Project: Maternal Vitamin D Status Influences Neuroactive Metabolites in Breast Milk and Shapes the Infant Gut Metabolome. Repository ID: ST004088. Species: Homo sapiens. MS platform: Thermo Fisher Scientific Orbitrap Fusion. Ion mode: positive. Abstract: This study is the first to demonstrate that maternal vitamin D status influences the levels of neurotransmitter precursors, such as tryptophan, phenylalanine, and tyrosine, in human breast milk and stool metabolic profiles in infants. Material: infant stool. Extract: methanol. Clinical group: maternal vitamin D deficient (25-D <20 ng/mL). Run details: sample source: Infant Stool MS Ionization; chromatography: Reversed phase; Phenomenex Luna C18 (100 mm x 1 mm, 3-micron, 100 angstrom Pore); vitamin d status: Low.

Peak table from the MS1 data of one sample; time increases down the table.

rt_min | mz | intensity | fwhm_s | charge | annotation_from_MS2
1.23 | 128.019 | 6.0e5 | 2 | - |
1.27 | 110.009 | 1.0e6 | 2 | - |
1.29 | 123.040 | 1.5e6 | 3 | - |
1.31 | 110.009 | 3.5e6 | 4 | - |
1.32 | 128.019 | 5.7e6 | 3 | - |
1.32 | 130.017 | 8.8e5 | 3 | - |
1.33 | 125.986 | 2.8e6 | 5 | - |
1.35 | 123.040 | 2.7e6 | 6 | - |
1.36 | 128.019 | 8.6e6 | 5 | - |
1.36 | 101.025 | 2.3e5 | 13 | - |
1.37 | 151.035 | 6.3e6 | 6 | - |
1.37 | 153.033 | 8.7e5 | 13 | - |
1.37 | 118.035 | 2.0e5 | 15 | - |
1.38 | 123.040 | 2.9e6 | 9 | 1 |
1.38 | 243.000 | 4.6e5 | 12 | 1 |
1.38 | 225.987 | 2.9e5 | 12 | 1 |
1.38 | 224.990 | 2.5e5 | 12 | - |
1.39 | 111.010 | 5.4e5 | 12 | 1 |
1.40 | 151.035 | 6.3e6 | 7 | 1 |
1.40 | 110.009 | 4.8e6 | 5 | 1 |
1.40 | 152.036 | 7.8e5 | 13 | 1 |
1.41 | 128.019 | 9.0e6 | 7 | 1 |
1.41 | 125.986 | 4.5e6 | 12 | 1 |
1.41 | 100.024 | 2.0e6 | 13 | - |
1.41 | 241.999 | 2.0e6 | 12 | - |
1.41 | 223.989 | 1.1e6 | 12 | 1 |
1.41 | 156.014 | 1.0e6 | 13 | 1 |
1.41 | 143.997 | 1.0e6 | 14 | 1 |
1.41 | 105.003 | 9.9e5 | 14 | - |
1.41 | 129.020 | 9.9e5 | 13 | - |
1.41 | 132.998 | 9.0e5 | 14 | 1 |
1.41 | 167.013 | 8.8e5 | 12 | - |
1.41 | 218.984 | 8.1e5 | 12 | 1 |
1.41 | 102.970 | 7.9e5 | 13 | - |
1.41 | 243.997 | 5.5e5 | 12 | 1 |
1.41 | 102.022 | 3.4e5 | 13 | - |
1.41 | 124.041 | 3.4e5 | 12 | 1 |
1.41 | 146.030 | 3.0e5 | 15 | - |
1.41 | 171.992 | 2.9e5 | 13 | 1 |
1.41 | 257.977 | 2.8e5 | 13 | - |
1.42 | 239.966 | 1.4e6 | 12 | 1 |
1.42 | 265.015 | 5.4e5 | 11 | 1 |
1.42 | 148.976 | 2.2e5 | 14 | - |
1.42 | 141.051 | 2.0e5 | 14 | 1 |
1.43 | 216.951 | 9.5e5 | 12 | 1 |
1.43 | 200.973 | 3.9e5 | 12 | - |
1.46 | 188.176 | 1.4e6 | 11 | 1 | N1-Acetylspermidine, C9H21N3O [M+H]+
1.46 | 112.087 | 1.2e6 | 16 | - | C5H9N3 [M+H]+
1.46 | 255.944 | 2.6e5 | 12 | 1 |
1.46 | 232.928 | 1.9e5 | 13 | - |
1.51 | 147.113 | 1.9e6 | 19 | 1 |
1.52 | 287.244 | 2.5e5 | 14 | - |
1.53 | 104.107 | 2.8e6 | 4 | - |
1.56 | 320.866 | 3.0e5 | 7 | 1 |
1.56 | 236.905 | 1.9e5 | 8 | 1 |
1.58 | 409.271 | 2.0e6 | 12 | 1 |
1.59 | 130.086 | 1.1e6 | 15 | - |
1.59 | 290.847 | 2.9e5 | 6 | - |
1.59 | 122.925 | 2.5e5 | 7 | - |
1.60 | 385.077 | 1.9e5 | 6 | 1 |
1.61 | 104.107 | 5.4e6 | 5 | 1 |
1.61 | 347.121 | 4.9e5 | 8 | 1 |
1.61 | 162.076 | 4.7e5 | 17 | - | C6H12NO4+
1.61 | 133.097 | 3.3e5 | 20 | - |
1.61 | 331.135 | 2.6e5 | 11 | 1 |
1.61 | 246.181 | 2.2e5 | 11 | 1 |
1.61 | 245.053 | 2.2e5 | 9 | - |
1.61 | 189.160 | 1.9e5 | 10 | 1 | C9H21N2O2+
1.62 | 104.071 | 3.8e6 | 3 | - | C4H10NO2+
1.62 | 156.077 | 1.5e6 | 18 | 1 |
1.62 | 146.081 | 5.1e5 | 20 | - | C6H12NO3+
1.62 | 262.069 | 3.1e5 | 9 | 1 |
1.62 | 180.087 | 3.0e5 | 18 | - | C6H14NO5+
1.62 | 474.378 | 2.9e5 | 9 | 1 |
1.62 | 388.342 | 2.4e5 | 11 | - | C22H46NO4+
1.62 | 191.590 | 2.4e5 | 15 | - |
1.62 | 466.214 | 2.1e5 | 9 | 1 |
1.63 | 309.165 | 5.2e6 | 20 | 1 | fructosyl-lysine, C12H24N2O7 [M+H]+
1.63 | 175.071 | 2.5e5 | 11 | 1 |
1.63 | 342.139 | 2.1e5 | 17 | - |
1.64 | 224.113 | 9.9e5 | 15 | 1 |
1.64 | 207.097 | 2.3e5 | 14 | - | C7H15N2O5+
1.65 | 104.071 | 4.2e6 | 6 | 1 | C4H10NO2+
1.65 | 244.166 | 2.0e5 | 9 | 1 |
1.66 | 162.112 | 3.9e6 | 9 | 1 | C7H16NO3+
1.66 | 112.051 | 1.3e6 | 8 | 1 |
1.66 | 206.102 | 3.6e5 | 15 | - |
1.66 | 253.129 | 3.5e5 | 9 | 1 |
1.66 | 255.134 | 2.3e5 | 9 | 1 |
1.67 | 146.117 | 2.7e6 | 8 | 1 | C7H16NO2+
1.67 | 175.595 | 6.9e5 | 12 | 2 |
1.67 | 203.150 | 6.2e5 | 8 | 1 |
1.67 | 229.129 | 4.0e5 | 8 | 1 | C9H17N4O3+
1.67 | 319.161 | 2.1e5 | 12 | - |
1.67 | 144.102 | 1.9e5 | 9 | - |
1.68 | 255.098 | 4.3e5 | 8 | 1 | C11H15N2O5+
1.68 | 272.172 | 3.7e5 | 12 | - |
1.68 | 208.611 | 3.6e5 | 14 | 2 |
1.68 | 199.605 | 3.1e5 | 13 | 2 |
1.69 | 434.224 | 5.6e5 | 12 | 1 | C17H32N5O8+
